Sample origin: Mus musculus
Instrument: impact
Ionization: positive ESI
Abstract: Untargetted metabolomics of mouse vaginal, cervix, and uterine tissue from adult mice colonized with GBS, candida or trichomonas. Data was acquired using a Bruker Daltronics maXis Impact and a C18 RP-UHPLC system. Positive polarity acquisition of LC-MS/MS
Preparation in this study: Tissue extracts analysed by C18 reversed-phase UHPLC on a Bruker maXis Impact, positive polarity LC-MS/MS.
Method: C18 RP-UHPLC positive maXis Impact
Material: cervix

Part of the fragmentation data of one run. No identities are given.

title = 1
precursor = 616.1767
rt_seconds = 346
# MZ | INTENSITY
498.1487 | 1.50
555.1684 | 2.63
556.1711 | 0.93
557.1639 | 34.91
558.1666 | 13.32
559.1690 | 2.58
614.1821 | 7.03
616.1772 | 100.00

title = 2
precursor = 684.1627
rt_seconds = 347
# MZ | INTENSITY
437.1930 | 10.03
438.1950 | 4.47
498.1470 | 8.42
499.1588 | 3.10
500.1642 | 3.56
519.1464 | 7.81
521.1403 | 65.23
522.1459 | 23.67
523.1486 | 5.22
535.1568 | 2.06
539.1473 | 5.46
540.1492 | 4.09
550.1819 | 4.39
579.1448 | 8.18
580.1382 | 5.62
581.1730 | 2.03
592.1756 | 5.27
593.1613 | 5.03
594.1683 | 65.53
595.1733 | 19.31
596.1773 | 4.47
612.1731 | 11.93
613.1863 | 5.11
616.1811 | 4.01
617.1741 | 2.27
636.1627 | 2.46
638.1605 | 9.12
639.1674 | 3.40
654.1749 | 10.22
655.1688 | 3.05
656.1702 | 100.00
657.1732 | 45.83
658.1769 | 10.27
659.1811 | 2.41

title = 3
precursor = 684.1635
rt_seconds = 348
# MZ | INTENSITY
96.0192 | 2.51
119.0852 | 4.22
437.1920 | 11.46
438.1964 | 2.51
453.1577 | 6.34
453.6664 | 2.30
498.1545 | 6.43
499.1588 | 2.39
500.1620 | 3.20
519.1475 | 2.36
520.1477 | 3.02
521.1420 | 49.68
522.1418 | 16.48
523.1478 | 5.02
535.1552 | 2.84
539.1467 | 8.49
540.1567 | 4.39
550.1843 | 3.26
552.1660 | 3.20
579.1394 | 6.07
580.1425 | 4.82
592.1772 | 4.90
593.1639 | 3.95
594.1699 | 43.92
595.1697 | 16.44
612.1812 | 10.14
613.1843 | 6.46
616.1868 | 4.28
638.1562 | 7.29
639.1596 | 2.78
654.1760 | 8.11
655.1752 | 4.72
656.1707 | 100.00
657.1712 | 41.26
658.1746 | 10.17
681.4400 | 3.26

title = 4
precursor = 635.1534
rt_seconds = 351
# MZ | INTENSITY
437.1990 | 9.19
518.1333 | 4.36
557.1591 | 9.65
558.1590 | 7.41
614.1542 | 8.44
614.1942 | 7.01
615.1742 | 4.71
616.1761 | 100.00
617.1847 | 44.17
618.1754 | 10.86
619.1721 | 4.77
631.1278 | 7.07
632.1779 | 15.28
632.6721 | 4.71
633.1815 | 19.36

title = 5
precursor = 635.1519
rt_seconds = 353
# MZ | INTENSITY
557.1655 | 4.80
558.1616 | 6.11
573.1592 | 6.00
614.1809 | 8.13
616.1749 | 100.00
617.1797 | 43.58
618.1884 | 11.02
632.1746 | 11.29
633.1736 | 11.18

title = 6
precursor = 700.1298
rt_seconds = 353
# MZ | INTENSITY
616.1734 | 4.49
632.1669 | 5.99
654.1070 | 4.32
663.1281 | 5.82
663.6342 | 4.99
670.1387 | 6.49
671.1422 | 4.93
672.1334 | 100.00
673.1384 | 27.27
674.1395 | 4.54
688.1512 | 9.37
690.1436 | 66.31
691.1481 | 30.88
692.1567 | 5.21

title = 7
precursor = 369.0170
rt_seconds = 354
# MZ | INTENSITY
97.9685 | 32.13
115.9778 | 17.16
133.9888 | 15.22
269.9376 | 8.23
271.9438 | 7.61
316.0717 | 8.67
325.0780 | 12.56
329.0617 | 18.14
337.0738 | 100.00
339.0685 | 8.67
346.0794 | 17.79
352.8703 | 9.20

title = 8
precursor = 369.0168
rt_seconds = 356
# MZ | INTENSITY
58.9596 | 14.09
97.9674 | 47.97
115.9773 | 23.28
118.9850 | 10.36
133.9900 | 19.45
152.0008 | 18.04
247.9369 | 13.16
265.9428 | 8.85
316.0717 | 9.20
325.0779 | 24.22
329.0571 | 15.83
329.8923 | 9.20
337.0747 | 100.00
346.0794 | 24.22
348.0746 | 9.66

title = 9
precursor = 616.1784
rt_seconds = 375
# MZ | INTENSITY
184.0737 | 0.70
255.2320 | 1.19
256.2350 | 0.87
393.9734 | 0.77
413.9774 | 0.72
476.0012 | 0.97
477.9922 | 1.30
498.1493 | 1.14
540.0083 | 2.69
555.1644 | 2.06
556.1722 | 1.06
557.1643 | 31.30
558.0220 | 1.27
558.1661 | 11.19
559.1728 | 2.42
572.1515 | 2.75
573.1548 | 1.15
614.1780 | 5.91
616.1776 | 100.00

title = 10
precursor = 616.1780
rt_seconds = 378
# MZ | INTENSITY
104.1093 | 0.66
184.0762 | 0.59
255.2301 | 0.68
393.9790 | 0.91
413.9758 | 1.01
415.9716 | 0.77
455.9882 | 0.64
475.9927 | 0.80
477.9936 | 1.55
498.1557 | 1.30
540.0094 | 4.17
555.1666 | 2.12
556.1653 | 0.84
557.1642 | 28.91
558.0166 | 1.38
558.1077 | 0.91
558.1644 | 9.34
559.1735 | 3.05
572.1479 | 1.59
573.1561 | 1.22
614.1806 | 8.10
616.1779 | 100.00

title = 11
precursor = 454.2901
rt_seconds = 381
# MZ | INTENSITY
95.0855 | 2.07
155.0115 | 5.23
239.2400 | 3.08
255.2324 | 12.06
256.2372 | 2.26
282.2821 | 10.64
283.2812 | 3.04
313.2751 | 100.00
314.2803 | 25.54
315.2789 | 2.40

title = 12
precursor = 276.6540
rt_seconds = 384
# MZ | INTENSITY
86.0960 | 11.66
104.1074 | 45.87
112.9926 | 9.17
125.0007 | 19.38
131.0013 | 23.86
136.9312 | 13.59
139.0302 | 19.52
148.0381 | 8.21
149.0129 | 21.17
154.9430 | 15.45
162.9479 | 22.20
167.0443 | 7.45
172.9519 | 10.89
180.9610 | 18.07
184.0743 | 100.00
185.0793 | 7.59
190.9610 | 19.45
198.9680 | 40.36
210.9705 | 12.83
216.9795 | 23.11
218.9897 | 5.65
228.9760 | 13.04
234.9518 | 6.21
256.0093 | 6.07

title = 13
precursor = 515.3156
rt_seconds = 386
# MZ | INTENSITY
86.0977 | 2.68
104.1076 | 35.77
146.9825 | 15.64
184.0742 | 7.29
313.2751 | 21.11
314.2787 | 3.87
459.2492 | 100.00
460.2538 | 13.53
478.3273 | 3.35

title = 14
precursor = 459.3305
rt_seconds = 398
# MZ | INTENSITY
176.9938 | 13.51
351.8669 | 3.63
417.2386 | 19.42
459.3305 | 100.00

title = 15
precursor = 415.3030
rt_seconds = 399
# MZ | INTENSITY
86.0964 | 2.84
96.9883 | 2.81
124.9993 | 3.06
163.0165 | 3.89
172.9528 | 3.74
184.0749 | 3.24
337.2087 | 14.72
338.2115 | 4.71
339.2238 | 3.35
415.3035 | 100.00

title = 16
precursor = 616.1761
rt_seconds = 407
# MZ | INTENSITY
331.9572 | 3.60
393.9715 | 3.99
433.2978 | 3.95
455.9801 | 2.44
475.9953 | 4.11
477.9899 | 5.75
540.0038 | 8.87
557.1644 | 24.71
558.0081 | 2.57
558.1671 | 10.28
559.1675 | 5.78
614.1838 | 3.60
614.3336 | 7.58
616.1769 | 100.00

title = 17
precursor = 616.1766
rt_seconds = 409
# MZ | INTENSITY
413.9835 | 3.65
433.2980 | 4.08
475.9922 | 6.45
477.9852 | 5.12
540.0023 | 11.21
555.1743 | 2.97
557.1650 | 25.54
557.2876 | 6.59
558.1705 | 13.21
559.1764 | 2.86
614.1845 | 5.41
614.3302 | 3.90
616.1769 | 100.00

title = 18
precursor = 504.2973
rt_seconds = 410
# MZ | INTENSITY
102.0916 | 8.56
283.2644 | 100.00
284.2680 | 21.91
285.2712 | 2.57
380.3160 | 5.45
504.2969 | 22.57

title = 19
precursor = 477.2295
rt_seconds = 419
# MZ | INTENSITY
136.9308 | 9.49
154.9422 | 12.78
172.9528 | 11.33
190.9598 | 6.52
210.9702 | 8.54
228.9802 | 12.85
246.9831 | 6.39
283.2640 | 100.00
310.3108 | 11.71
341.3082 | 63.82
474.3489 | 10.76
475.3068 | 7.53
475.3396 | 8.92
477.2304 | 25.24

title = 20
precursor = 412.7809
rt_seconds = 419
# MZ | INTENSITY
124.9984 | 7.08
163.0159 | 8.34
181.0285 | 5.44
184.0733 | 6.55
190.9616 | 4.02
202.1087 | 7.56
283.2619 | 7.92
297.2798 | 100.00
298.2811 | 5.07
309.2841 | 5.55
319.1942 | 5.23
320.2004 | 4.23
337.2070 | 40.45
338.2112 | 4.70
339.2222 | 7.40
345.2106 | 5.23
354.8776 | 5.60
355.2234 | 4.91
356.2184 | 5.60
359.2428 | 5.92
365.2408 | 4.39
368.8771 | 5.60
370.8847 | 6.02
372.8866 | 4.91
388.8923 | 4.12

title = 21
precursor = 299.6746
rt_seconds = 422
# MZ | INTENSITY
86.0967 | 13.89
104.1066 | 43.33
112.9925 | 25.27
118.9225 | 3.15
124.9998 | 18.96
131.0026 | 24.15
136.9313 | 19.19
139.0319 | 10.21
148.0376 | 4.22
149.0130 | 19.01
154.9433 | 17.54
158.0477 | 2.96
162.9494 | 12.24
167.0229 | 6.87
167.0456 | 4.07
172.9527 | 15.93
180.9608 | 19.54
184.0743 | 100.00
185.0763 | 6.34
190.9640 | 18.74
192.9662 | 5.53
198.9675 | 23.77
210.9671 | 7.53
212.9230 | 3.19
216.9793 | 26.03
217.9882 | 7.21
224.1034 | 4.34
228.9792 | 21.77
240.1019 | 3.11
244.0260 | 4.26
246.9892 | 6.79
248.9423 | 3.53
254.9953 | 4.26
258.0417 | 5.15
266.9543 | 4.61
296.0557 | 5.57

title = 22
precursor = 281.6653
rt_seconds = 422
# MZ | INTENSITY
86.0977 | 17.32
104.1073 | 50.10
112.9917 | 17.29
118.9207 | 7.47
125.0010 | 24.18
131.0022 | 25.24
136.9328 | 28.98
139.0310 | 8.25
148.0370 | 5.00
149.0134 | 23.07
150.0195 | 3.10
154.9425 | 29.25
158.0413 | 3.37
162.9464 | 15.33
163.0171 | 5.54
166.0630 | 5.39
167.0219 | 6.77
172.9531 | 23.67
180.9586 | 23.05
181.0265 | 5.87
181.9657 | 3.46
184.0741 | 100.00
185.0730 | 7.65
190.9639 | 25.49
192.9601 | 5.30
193.9482 | 4.16
198.9688 | 23.65
199.9753 | 3.46
210.9668 | 11.15
216.9805 | 27.66
217.9863 | 7.71
228.9797 | 15.54
240.0340 | 3.70
246.9898 | 9.70
254.9971 | 3.37
258.0455 | 5.93

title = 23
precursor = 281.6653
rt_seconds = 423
# MZ | INTENSITY
86.0981 | 29.74
98.9830 | 8.03
104.1064 | 49.85
112.9903 | 14.27
118.9217 | 10.74
124.9998 | 28.08
131.0015 | 35.06
136.9317 | 41.82
139.0342 | 12.68
149.0137 | 19.67
150.0391 | 6.76
154.9425 | 46.02
162.9478 | 19.07
166.0623 | 6.01
172.9546 | 27.47
180.9582 | 39.48
181.0719 | 6.46
184.0742 | 100.00
190.9617 | 33.11
198.9690 | 38.06
210.9750 | 8.48
216.9808 | 34.91
217.9873 | 10.44
228.9784 | 28.83
240.1010 | 6.30
244.0251 | 8.48
246.9923 | 8.11
258.0388 | 10.14
260.9158 | 6.08

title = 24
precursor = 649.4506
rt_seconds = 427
# MZ | INTENSITY
184.0747 | 13.62
646.3896 | 1.98
647.2012 | 1.81
647.6885 | 2.19
649.4483 | 100.00

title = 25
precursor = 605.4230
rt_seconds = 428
# MZ | INTENSITY
104.1072 | 13.38
184.0732 | 8.92
473.3179 | 2.49
477.2357 | 3.59
495.2462 | 3.78
503.2375 | 2.51
506.2967 | 3.81
605.4247 | 100.00

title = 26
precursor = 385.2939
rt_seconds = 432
# MZ | INTENSITY
157.1036 | 3.14
283.1971 | 2.94
283.2644 | 100.00
284.2669 | 24.39
303.1920 | 3.11
331.2182 | 3.59
385.2922 | 32.42

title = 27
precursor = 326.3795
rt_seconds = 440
# MZ | INTENSITY
186.2226 | 20.47
326.3797 | 100.00

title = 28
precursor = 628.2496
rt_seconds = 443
# MZ | INTENSITY
274.0300 | 2.32
311.2132 | 2.05
311.2459 | 2.54
311.2963 | 100.00
312.2991 | 14.58
313.3057 | 2.72
341.2372 | 6.35
342.2527 | 2.25
359.2460 | 9.00
360.2493 | 2.85
368.3582 | 2.45
424.3065 | 4.95
504.2680 | 34.86
505.2716 | 11.58
506.2625 | 2.61
522.2798 | 14.39
523.2861 | 2.36
532.3260 | 15.75
533.3257 | 3.41
548.2868 | 2.85
625.0378 | 2.47
628.2516 | 8.47

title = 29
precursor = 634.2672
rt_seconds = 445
# MZ | INTENSITY
142.9386 | 3.60
204.0320 | 11.90
311.2961 | 100.00
312.2967 | 23.43
313.2972 | 2.66
368.3552 | 11.51
369.3544 | 4.42
510.2832 | 34.13
511.2864 | 10.88
512.2921 | 3.08
634.2669 | 42.07

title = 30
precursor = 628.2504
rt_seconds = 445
# MZ | INTENSITY
184.0736 | 7.68
311.2966 | 100.00
312.2977 | 13.65
313.3056 | 3.63
341.2405 | 11.16
359.2433 | 11.74
368.3558 | 4.44
424.3086 | 8.11
425.3097 | 3.63
504.2699 | 40.16
505.2672 | 8.91
506.2756 | 5.81
522.2776 | 12.35
523.2826 | 3.98
532.3275 | 22.52
533.3214 | 4.59
540.2876 | 3.06
625.0328 | 5.93
628.2575 | 16.41

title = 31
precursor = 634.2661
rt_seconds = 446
# MZ | INTENSITY
184.0755 | 5.39
204.0304 | 8.53
308.0024 | 3.42
311.2310 | 4.30
311.2957 | 100.00
312.2990 | 23.35
368.3557 | 11.58
369.3533 | 4.34
510.2868 | 40.50
511.2867 | 11.99
534.2734 | 3.75
634.2664 | 37.01

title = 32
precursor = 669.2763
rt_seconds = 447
# MZ | INTENSITY
184.0736 | 8.76
283.2647 | 16.92
311.2966 | 100.00
312.3009 | 25.56
341.2383 | 3.90
359.2507 | 4.89
360.2525 | 2.41
424.3057 | 6.08
504.1687 | 2.26
504.2658 | 36.50
505.2702 | 8.22
506.2665 | 5.15
522.2801 | 16.83
523.2805 | 5.27
628.2505 | 23.60
629.2471 | 5.93
630.2513 | 3.63
646.2606 | 7.45
647.2690 | 6.05
666.4752 | 3.99
666.8782 | 3.07

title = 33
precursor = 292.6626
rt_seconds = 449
# MZ | INTENSITY
102.0902 | 4.41
109.9919 | 9.35
128.0030 | 18.24
132.0320 | 5.58
146.0121 | 10.57
146.0497 | 15.16
146.1158 | 5.75
156.0333 | 21.89
158.0505 | 30.83
160.0817 | 4.47
162.0459 | 7.14
164.0215 | 4.59
164.0584 | 18.81
174.0444 | 44.73
176.0609 | 100.00
182.0720 | 5.17
192.0552 | 31.93
194.0719 | 59.57

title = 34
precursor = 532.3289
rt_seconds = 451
# MZ | INTENSITY
102.0917 | 10.60
188.0601 | 2.34
206.0706 | 6.50
311.2960 | 100.00
312.2995 | 20.93
313.3013 | 2.24
408.3466 | 7.13
409.3498 | 2.02
532.3290 | 30.18

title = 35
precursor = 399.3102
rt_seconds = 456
# MZ | INTENSITY
86.0985 | 4.83
124.9981 | 3.76
163.0165 | 8.73
184.0704 | 5.66
231.0851 | 4.54
283.2623 | 8.44
311.2953 | 26.39
313.2035 | 6.20
331.2165 | 17.27
337.2041 | 12.49
339.2164 | 11.13
399.3094 | 100.00

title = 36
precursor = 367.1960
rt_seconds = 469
# MZ | INTENSITY
97.9686 | 3.86
105.0020 | 4.57
123.0130 | 2.27
133.9885 | 2.63
137.0296 | 2.72
155.0419 | 2.27
169.0562 | 2.96
179.0342 | 2.39
197.0479 | 2.45
209.0495 | 2.75
237.0812 | 3.77
249.0814 | 3.56
255.0908 | 3.80
267.0948 | 2.96
277.1132 | 2.27
367.1947 | 100.00

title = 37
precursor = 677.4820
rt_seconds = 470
# MZ | INTENSITY
184.0737 | 22.94
353.2674 | 1.89
367.1958 | 3.09
369.2375 | 2.53
677.4827 | 100.00

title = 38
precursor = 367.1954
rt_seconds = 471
# MZ | INTENSITY
105.0010 | 4.77
145.0361 | 4.49
215.0611 | 6.90
227.0588 | 5.37
267.0854 | 4.44
311.2999 | 10.85
313.2047 | 5.75
331.2193 | 6.46
332.2240 | 4.22
367.1973 | 100.00

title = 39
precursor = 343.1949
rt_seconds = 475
# MZ | INTENSITY
105.0020 | 3.88
111.9825 | 2.64
123.0113 | 2.48
137.0289 | 3.44
148.0045 | 4.46
155.0387 | 3.26
165.0089 | 2.73
183.0359 | 3.10
184.0444 | 3.35
189.0435 | 5.11
199.0652 | 2.94
201.0464 | 3.41
202.0547 | 4.84
207.0547 | 3.10
211.0636 | 4.96
229.0770 | 4.65
241.0774 | 3.13
265.1470 | 2.54
268.1033 | 2.36
281.1077 | 2.36
343.1960 | 100.00

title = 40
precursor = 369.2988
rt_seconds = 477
# MZ | INTENSITY
141.0230 | 3.96
311.2964 | 68.55
312.2965 | 8.74
317.1954 | 6.32
341.1957 | 5.45
367.1944 | 20.31
369.2999 | 100.00
